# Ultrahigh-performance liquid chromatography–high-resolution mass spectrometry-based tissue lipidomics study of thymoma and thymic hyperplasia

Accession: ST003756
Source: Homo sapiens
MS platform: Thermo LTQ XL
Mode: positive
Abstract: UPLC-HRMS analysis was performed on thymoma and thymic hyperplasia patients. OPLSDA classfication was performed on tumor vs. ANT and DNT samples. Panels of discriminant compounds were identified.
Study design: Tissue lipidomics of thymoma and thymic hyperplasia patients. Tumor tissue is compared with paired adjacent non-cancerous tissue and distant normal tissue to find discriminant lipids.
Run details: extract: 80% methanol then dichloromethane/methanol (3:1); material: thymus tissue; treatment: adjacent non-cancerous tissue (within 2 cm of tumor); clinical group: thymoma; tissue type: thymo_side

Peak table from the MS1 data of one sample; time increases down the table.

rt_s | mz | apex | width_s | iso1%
67 | 399.392 | 1.4e4 | 5 | -
67 | 689.490 | 1.4e4 | 7 | 72
67 | 464.312 | 1.3e4 | 6 | -
67 | 600.400 | 1.0e4 | 8 | -
67 | 274.268 | 9.1e3 | 20 | -
67 | 844.529 | 8.0e3 | 10 | 48
67 | 198.654 | 7.1e3 | 21 | -
67 | 520.356 | 6.9e3 | 10 | -
67 | 498.345 | 6.4e3 | 6 | -
68 | 558.354 | 6.9e4 | 7 | 21
68 | 822.546 | 4.9e4 | 7 | 40
68 | 270.315 | 4.5e4 | 5 | 12
68 | 846.545 | 2.0e4 | 7 | 62
68 | 820.530 | 1.9e4 | 9 | 46
68 | 645.464 | 1.5e4 | 6 | 85
68 | 429.403 | 1.4e4 | 9 | 37
68 | 373.353 | 1.3e4 | 5 | -
68 | 850.578 | 1.3e4 | 7 | 49
68 | 864.556 | 1.0e4 | 10 | -
68 | 702.467 | 9.4e3 | 5 | -
68 | 488.392 | 9.1e3 | 27 | -
68 | 849.564 | 8.9e3 | 11 | -
68 | 440.311 | 8.8e3 | 4 | -
68 | 720.478 | 7.0e3 | 9 | -
68 | 690.467 | 6.3e3 | 11 | -
69 | 638.401 | 5.5e4 | 5 | 27
69 | 436.340 | 1.9e4 | 10 | 30
69 | 830.552 | 1.8e4 | 25 | 49
69 | 623.450 | 1.6e4 | 6 | 97
69 | 392.266 | 1.6e4 | 8 | -
69 | 313.284 | 1.2e4 | 7 | -
69 | 540.444 | 9.4e3 | 8 | -
69 | 584.470 | 9.4e3 | 5 | -
69 | 566.380 | 8.5e3 | 6 | -
69 | 384.361 | 6.2e3 | 6 | -
70 | 376.292 | 6.9e4 | 8 | -
70 | 734.493 | 2.5e4 | 6 | 35
70 | 750.488 | 2.0e4 | 7 | 31
70 | 601.438 | 1.7e4 | 6 | 71
70 | 374.362 | 1.4e4 | 10 | -
70 | 506.418 | 1.4e4 | 8 | -
70 | 708.478 | 1.2e4 | 6 | 45
70 | 666.394 | 8.2e3 | 7 | -
70 | 372.346 | 6.9e3 | 7 | -
70 | 112.075 | 6.3e3 | 12 | -
71 | 622.406 | 8.5e4 | 7 | 21
71 | 804.535 | 3.2e4 | 13 | 39
71 | 596.354 | 1.4e4 | 5 | 43
71 | 579.424 | 1.4e4 | 5 | 56
71 | 422.346 | 1.3e4 | 5 | -
71 | 447.345 | 1.2e4 | 7 | -
71 | 496.418 | 8.5e3 | 8 | -
71 | 674.436 | 8.5e3 | 12 | -
72 | 511.518 | 5.6e4 | 4 | 22
72 | 318.300 | 2.9e4 | 16 | -
72 | 431.383 | 2.4e4 | 5 | -
72 | 274.269 | 1.2e4 | 7 | -
72 | 478.281 | 9.9e3 | 9 | -
73 | 228.195 | 5.8e4 | 5 | 8
73 | 328.320 | 3.5e4 | 5 | 24
73 | 230.247 | 2.6e4 | 9 | -
73 | 680.410 | 1.5e4 | 9 | 37
73 | 273.290 | 1.4e4 | 6 | -
73 | 386.398 | 1.2e4 | 5 | -
73 | 377.296 | 9.2e3 | 8 | -
73 | 557.411 | 9.0e3 | 5 | -
74 | 550.385 | 4.4e4 | 10 | 25
74 | 561.533 | 8.9e3 | 10 | 39
74 | 452.393 | 8.7e3 | 8 | -
74 | 1001.653 | 7.6e3 | 8 | 69
74 | 1047.732 | 6.2e3 | 5 | -
74 | 535.398 | 6.2e3 | 8 | -
75 | 732.478 | 3.1e4 | 10 | 34
75 | 327.336 | 1.9e4 | 6 | -
75 | 458.304 | 1.4e4 | 7 | 25
75 | 636.457 | 1.2e4 | 9 | 49
75 | 623.527 | 1.0e4 | 5 | -
75 | 662.472 | 9.7e3 | 7 | -
75 | 366.230 | 8.2e3 | 6 | -
75 | 411.356 | 7.9e3 | 8 | -
75 | 166.086 | 7.7e3 | 41 | -
75 | 665.574 | 6.5e3 | 7 | -
75 | 500.276 | 6.4e3 | 9 | -
75 | 513.387 | 6.2e3 | 4 | -
76 | 694.463 | 7.2e4 | 7 | 37
76 | 585.531 | 5.7e4 | 8 | 35
76 | 580.358 | 2.9e4 | 8 | 31
76 | 1005.684 | 8.0e3 | 7 | -
76 | 472.356 | 6.5e3 | 11 | -
77 | 391.305 | 1.6e4 | 5 | -
77 | 320.234 | 9.5e3 | 8 | -
78 | 105.042 | 3.0e4 | 7 | -
78 | 917.782 | 2.2e4 | 6 | 58
78 | 437.191 | 1.9e4 | 10 | 23
78 | 282.271 | 1.7e4 | 10 | 27
78 | 682.517 | 1.6e4 | 8 | 45
78 | 963.637 | 1.5e4 | 5 | -
78 | 983.606 | 1.2e4 | 4 | 36
78 | 417.321 | 9.9e3 | 6 | -
78 | 959.607 | 9.7e3 | 8 | -
78 | 563.576 | 9.3e3 | 7 | -
78 | 966.788 | 8.9e3 | 4 | 53
78 | 116.081 | 8.8e3 | 9 | -
78 | 415.351 | 8.6e3 | 5 | -
78 | 906.568 | 7.8e3 | 21 | 52
78 | 982.546 | 6.4e3 | 9 | -
79 | 244.190 | 6.7e4 | 6 | 9
79 | 534.353 | 6.2e4 | 8 | 20
79 | 353.265 | 6.1e4 | 5 | 15
79 | 408.307 | 4.7e4 | 5 | 21
79 | 707.500 | 3.4e4 | 5 | 45
79 | 340.393 | 2.4e4 | 5 | -
79 | 634.535 | 2.4e4 | 5 | 40
79 | 344.261 | 2.3e4 | 5 | -
79 | 838.540 | 1.9e4 | 9 | 39
79 | 685.516 | 1.9e4 | 5 | 48
79 | 828.535 | 1.7e4 | 22 | 52
79 | 690.530 | 1.5e4 | 6 | -
79 | 688.451 | 1.4e4 | 6 | 32
79 | 461.303 | 1.2e4 | 8 | -
79 | 386.325 | 1.1e4 | 6 | -
79 | 989.652 | 1.1e4 | 6 | 57
79 | 146.165 | 9.7e3 | 5 | -
79 | 406.327 | 9.7e3 | 8 | -
79 | 746.493 | 9.0e3 | 6 | -
79 | 706.504 | 7.8e3 | 4 | -
80 | 664.453 | 4.7e4 | 8 | 33
80 | 686.571 | 2.5e4 | 6 | 35
80 | 431.383 | 1.4e4 | 9 | -
80 | 652.416 | 9.8e3 | 8 | -
80 | 812.541 | 8.6e3 | 18 | 58
80 | 879.609 | 7.0e3 | 6 | 63
80 | 920.684 | 6.3e3 | 5 | -
80 | 842.528 | 6.2e3 | 8 | 54
81 | 348.310 | 2.5e4 | 7 | -
81 | 608.390 | 2.1e4 | 9 | 36
81 | 401.246 | 2.0e4 | 8 | 18
81 | 196.766 | 1.4e4 | 8 | -
81 | 876.659 | 7.8e3 | 6 | 50
81 | 294.278 | 6.7e3 | 9 | -
81 | 836.523 | 6.4e3 | 11 | 51
81 | 364.341 | 6.3e3 | 9 | -
81 | 303.308 | 6.2e3 | 24 | -
82 | 577.744 | 8.4e3 | 4 | 62
82 | 888.556 | 7.8e3 | 24 | -
82 | 415.235 | 7.1e3 | 9 | -
82 | 714.602 | 6.4e3 | 10 | -
83 | 690.468 | 1.5e4 | 8 | 29
83 | 428.327 | 1.3e4 | 8 | 27
83 | 802.520 | 8.5e3 | 18 | -
83 | 508.373 | 8.2e3 | 7 | -
84 | 786.524 | 1.7e4 | 15 | 40
84 | 316.308 | 1.2e4 | 6 | 39
84 | 832.631 | 9.5e3 | 5 | -
84 | 836.084 | 6.7e3 | 6 | -
84 | 720.478 | 6.3e3 | 10 | -
85 | 429.404 | 1.8e4 | 23 | 23
85 | 548.392 | 1.0e4 | 7 | 86
85 | 425.303 | 7.4e3 | 7 | -
85 | 703.535 | 7.4e3 | 8 | -
85 | 563.066 | 6.7e3 | 6 | 61
85 | 295.274 | 6.2e3 | 6 | -
86 | 628.192 | 2.2e4 | 5 | 34
86 | 920.544 | 1.3e4 | 12 | 44
86 | 813.569 | 1.0e4 | 7 | 77
86 | 788.606 | 7.3e3 | 6 | 50
86 | 646.405 | 6.2e3 | 8 | -
87 | 904.549 | 2.5e4 | 14 | 49
87 | 558.435 | 1.8e4 | 6 | 31
87 | 792.058 | 9.9e3 | 7 | -
87 | 533.716 | 6.4e3 | 5 | -
88 | 769.544 | 1.5e4 | 8 | 78
88 | 162.112 | 1.1e4 | 15 | -
88 | 744.580 | 1.1e4 | 6 | 28
88 | 321.289 | 1.1e4 | 7 | -
88 | 876.593 | 8.2e3 | 17 | 53
88 | 426.465 | 6.8e3 | 6 | -
89 | 510.390 | 5.2e4 | 7 | 16
89 | 826.533 | 1.8e4 | 17 | 41
89 | 114.065 | 1.4e4 | 194 | -
89 | 890.572 | 6.8e3 | 35 | -
90 | 747.531 | 2.4e4 | 7 | 91
90 | 700.554 | 9.4e3 | 6 | 43
91 | 858.583 | 1.1e4 | 21 | -
91 | 704.483 | 1.1e4 | 12 | 38
91 | 409.330 | 1.0e4 | 7 | 41
91 | 196.761 | 8.6e3 | 24 | -
91 | 357.335 | 8.3e3 | 5 | -
91 | 454.387 | 7.3e3 | 5 | -
91 | 456.403 | 6.7e3 | 5 | -
91 | 892.588 | 6.2e3 | 23 | -
92 | 436.341 | 3.8e4 | 21 | -
92 | 824.518 | 3.7e4 | 8 | 38
92 | 852.593 | 3.1e4 | 10 | 45
92 | 902.533 | 1.4e4 | 10 | 44
92 | 808.557 | 1.3e4 | 16 | -
92 | 874.577 | 1.1e4 | 20 | 59
92 | 856.566 | 1.0e4 | 20 | -
92 | 526.444 | 9.4e3 | 7 | 31
93 | 725.518 | 3.1e4 | 7 | 71
93 | 850.578 | 1.8e4 | 18 | 44
93 | 656.403 | 8.3e3 | 6 | 32
94 | 356.326 | 5.0e4 | 6 | 11
94 | 703.506 | 3.9e4 | 6 | 57
94 | 581.404 | 1.4e4 | 6 | -
94 | 636.421 | 1.2e4 | 11 | 34
94 | 656.528 | 1.1e4 | 7 | 36
94 | 196.765 | 8.2e3 | 6 | -
94 | 468.342 | 7.5e3 | 8 | -
95 | 834.583 | 4.5e4 | 10 | 32
95 | 401.383 | 1.4e4 | 6 | -
96 | 681.493 | 4.5e4 | 7 | 65
96 | 382.342 | 3.4e4 | 6 | 21
96 | 850.532 | 6.7e3 | 14 | 43
97 | 427.399 | 1.6e4 | 7 | -
97 | 612.502 | 9.6e3 | 6 | 33
97 | 566.385 | 7.2e3 | 6 | -
98 | 177.033 | 8.7e4 | 47 | -
98 | 659.480 | 6.1e4 | 7 | 61
99 | 324.216 | 1.3e4 | 18 | 15
100 | 637.467 | 6.8e4 | 7 | 58
100 | 328.320 | 7.1e3 | 5 | -
101 | 568.475 | 8.6e3 | 6 | -
101 | 594.410 | 7.8e3 | 8 | 24
101 | 794.550 | 7.0e3 | 11 | 44
103 | 441.335 | 7.5e4 | 6 | 20
103 | 470.362 | 5.7e4 | 5 | 18
103 | 425.304 | 4.8e4 | 7 | 18
103 | 832.567 | 2.8e4 | 34 | 44
103 | 458.361 | 1.9e4 | 5 | 25
104 | 423.325 | 4.7e4 | 5 | 20
104 | 615.453 | 4.6e4 | 6 | 50
104 | 355.331 | 3.2e4 | 5 | 14
104 | 540.424 | 1.1e4 | 9 | 31
104 | 508.434 | 1.1e4 | 6 | 25
104 | 450.377 | 7.7e3 | 6 | -
104 | 463.316 | 7.6e3 | 6 | 31
104 | 565.565 | 6.8e3 | 7 | 35
105 | 123.055 | 5.3e4 | 81 | -
105 | 447.324 | 1.3e4 | 7 | 19
105 | 850.613 | 1.0e4 | 26 | 56
105 | 480.403 | 6.6e3 | 7 | -
106 | 816.572 | 3.0e4 | 15 | 41
106 | 512.393 | 1.5e4 | 6 | 21
106 | 510.353 | 9.8e3 | 7 | 30
106 | 1168.847 | 7.5e3 | 8 | 68
106 | 306.276 | 6.8e3 | 6 | -
106 | 524.449 | 6.3e3 | 7 | -
107 | 536.369 | 3.4e4 | 7 | 18
107 | 301.321 | 3.0e4 | 6 | -
107 | 832.530 | 6.1e3 | 19 | -
108 | 332.291 | 1.6e4 | 5 | -
108 | 552.400 | 1.2e4 | 8 | 28
109 | 327.336 | 7.4e4 | 6 | 12
109 | 283.274 | 1.3e4 | 6 | -
109 | 1124.821 | 8.0e3 | 7 | 60
110 | 186.043 | 2.9e4 | 156 | -
110 | 355.367 | 1.6e4 | 11 | 21
110 | 196.763 | 8.1e3 | 6 | -
110 | 432.288 | 7.7e3 | 5 | -
110 | 556.169 | 6.4e3 | 6 | 41
111 | 121.122 | 6.7e4 | 33 | -
111 | 571.427 | 3.1e4 | 7 | 68
111 | 798.562 | 1.2e4 | 24 | 50
111 | 151.061 | 9.2e3 | 63 | -
111 | 1080.794 | 8.7e3 | 8 | 53
111 | 473.340 | 6.5e3 | 8 | -
112 | 309.289 | 6.8e3 | 6 | -
113 | 436.341 | 6.4e4 | 7 | 17
113 | 549.414 | 2.9e4 | 6 | 40
114 | 324.216 | 8.6e3 | 7 | -
114 | 562.384 | 7.1e3 | 9 | 32
115 | 137.045 | 3.6e4 | 221 | -
116 | 527.400 | 1.7e4 | 8 | 60
116 | 1036.768 | 9.5e3 | 9 | 51
116 | 796.545 | 6.6e3 | 12 | 46
117 | 367.335 | 1.9e4 | 6 | 25
117 | 419.336 | 1.1e4 | 6 | 34
117 | 464.394 | 9.2e3 | 6 | 32
119 | 376.341 | 3.2e4 | 9 | 13
121 | 741.581 | 7.9e4 | 6 | 30
121 | 747.590 | 6.6e4 | 5 | 36
121 | 429.278 | 6.2e4 | 9 | 11
121 | 814.557 | 3.4e4 | 12 | 44
121 | 489.335 | 3.3e4 | 10 | 16
121 | 763.562 | 2.1e4 | 6 | 40
121 | 381.296 | 2.0e4 | 5 | 20
121 | 992.742 | 1.4e4 | 6 | 34
121 | 505.388 | 1.4e4 | 10 | 64
121 | 372.292 | 1.1e4 | 6 | -
121 | 746.592 | 1.0e4 | 6 | -
121 | 563.256 | 8.0e3 | 12 | -
121 | 809.567 | 6.5e3 | 7 | 40
121 | 770.531 | 6.3e3 | 7 | 58
122 | 741.637 | 1.3e4 | 9 | -
122 | 505.397 | 1.1e4 | 5 | 31
122 | 443.266 | 1.1e4 | 10 | -
122 | 475.282 | 6.3e3 | 9 | -
123 | 769.669 | 2.4e4 | 10 | -
123 | 792.573 | 7.0e3 | 18 | -
123 | 550.455 | 6.2e3 | 5 | -
124 | 948.716 | 1.2e4 | 7 | 51
124 | 479.371 | 7.2e3 | 7 | 21
124 | 857.569 | 6.3e3 | 19 | -
124 | 476.373 | 6.1e3 | 12 | -
125 | 540.423 | 1.1e4 | 6 | 29
125 | 524.428 | 6.9e3 | 8 | -
126 | 504.404 | 1.4e4 | 11 | 22
126 | 483.375 | 1.2e4 | 8 | 57
126 | 256.175 | 7.2e3 | 118 | -
127 | 856.566 | 1.2e4 | 27 | -
128 | 174.160 | 7.9e4 | 63 | -
128 | 130.158 | 3.7e4 | 173 | -
128 | 355.331 | 1.6e4 | 9 | 17
128 | 904.690 | 1.6e4 | 8 | 37
128 | 506.418 | 6.5e3 | 14 | 39
132 | 854.564 | 7.9e3 | 18 | -
132 | 819.591 | 6.7e3 | 16 | -
134 | 460.267 | 1.7e4 | 62 | -
134 | 860.664 | 1.5e4 | 9 | 44
135 | 139.122 | 9.2e3 | 85 | -
135 | 622.442 | 8.7e3 | 9 | 34
137 | 174.160 | 8.5e4 | 19 | -
137 | 820.531 | 6.9e3 | 21 | -
138 | 117.138 | 6.3e4 | 61 | -
138 | 816.637 | 1.7e4 | 8 | 40
138 | 756.551 | 7.5e3 | 9 | 35
139 | 125.986 | 9.2e3 | 76 | -
140 | 167.012 | 3.5e4 | 157 | -
140 | 182.985 | 8.2e3 | 54 | -
141 | 109.075 | 8.0e3 | 127 | -
143 | 772.611 | 1.6e4 | 9 | 43
146 | 702.211 | 8.1e3 | 9 | 60
147 | 141.113 | 1.6e4 | 56 | -
148 | 818.514 | 6.1e3 | 12 | 45
149 | 113.107 | 3.5e4 | 72 | -
149 | 932.580 | 1.0e4 | 13 | 56
150 | 145.169 | 6.6e4 | 82 | -
150 | 117.138 | 6.4e4 | 20 | -
150 | 728.585 | 1.6e4 | 9 | 47
150 | 150.112 | 8.4e3 | 47 | -
150 | 194.117 | 6.7e3 | 124 | -
151 | 123.091 | 6.7e3 | 38 | -
152 | 122.096 | 1.0e4 | 120 | -
153 | 196.755 | 6.2e3 | 8 | -
155 | 684.560 | 2.1e4 | 8 | 37
155 | 168.123 | 1.3e4 | 166 | -
157 | 420.358 | 3.4e4 | 9 | 19
158 | 788.541 | 2.3e4 | 12 | 44
160 | 852.548 | 1.8e4 | 12 | 51
160 | 196.757 | 6.1e3 | 19 | -
161 | 125.107 | 2.6e4 | 169 | -
161 | 195.122 | 2.3e4 | 154 | -
161 | 640.534 | 1.9e4 | 8 | 37
161 | 240.268 | 1.8e4 | 9 | 10
161 | 283.299 | 6.8e3 | 9 | -
162 | 445.366 | 3.8e4 | 12 | 19
162 | 241.252 | 8.5e3 | 8 | -
163 | 516.424 | 1.3e4 | 14 | -
163 | 930.564 | 7.8e3 | 21 | 40
163 | 488.392 | 6.2e3 | 7 | -
165 | 184.073 | 1.6e4 | 127 | -
165 | 756.550 | 1.3e4 | 10 | 33
165 | 196.753 | 6.6e3 | 3 | -
166 | 145.169 | 6.7e4 | 15 | -
167 | 834.584 | 8.7e4 | 20 | 38
167 | 196.154 | 7.3e3 | 23 | -
169 | 596.507 | 1.7e4 | 9 | 25
172 | 800.578 | 6.4e4 | 9 | 34
172 | 475.355 | 1.1e4 | 9 | 21
172 | 383.362 | 8.0e3 | 9 | 30
173 | 796.544 | 1.0e4 | 12 | 45
173 | 196.753 | 6.4e3 | 8 | -
174 | 121.122 | 5.4e4 | 44 | -
174 | 312.325 | 1.5e4 | 8 | -
174 | 355.367 | 1.0e4 | 9 | 27
175 | 649.659 | 3.3e4 | 7 | 43
177 | 816.573 | 8.0e4 | 14 | 35
177 | 552.481 | 1.5e4 | 10 | 21
178 | 798.562 | 6.5e4 | 13 | 36
178 | 383.398 | 3.0e4 | 10 | 17
178 | 446.374 | 2.0e4 | 10 | 29
178 | 427.355 | 1.5e4 | 11 | 26
179 | 818.589 | 8.8e4 | 19 | 35
180 | 311.305 | 9.4e3 | 8 | -
180 | 407.350 | 7.2e3 | 9 | 29
180 | 490.423 | 7.0e3 | 11 | -
182 | 474.393 | 5.4e4 | 10 | 22
183 | 145.169 | 7.6e4 | 30 | -
183 | 117.138 | 6.2e4 | 46 | -
183 | 429.335 | 2.3e4 | 12 | 21
183 | 144.101 | 2.1e4 | 171 | -
185 | 508.455 | 9.6e3 | 10 | 31
185 | 112.075 | 7.6e3 | 33 | -
190 | 177.033 | 8.8e4 | 3 | -
191 | 123.055 | 5.2e4 | 66 | -
192 | 670.465 | 1.1e4 | 12 | 50
194 | 100.111 | 2.3e4 | 144 | -
194 | 126.054 | 1.3e4 | 173 | -
194 | 116.106 | 1.1e4 | 132 | -
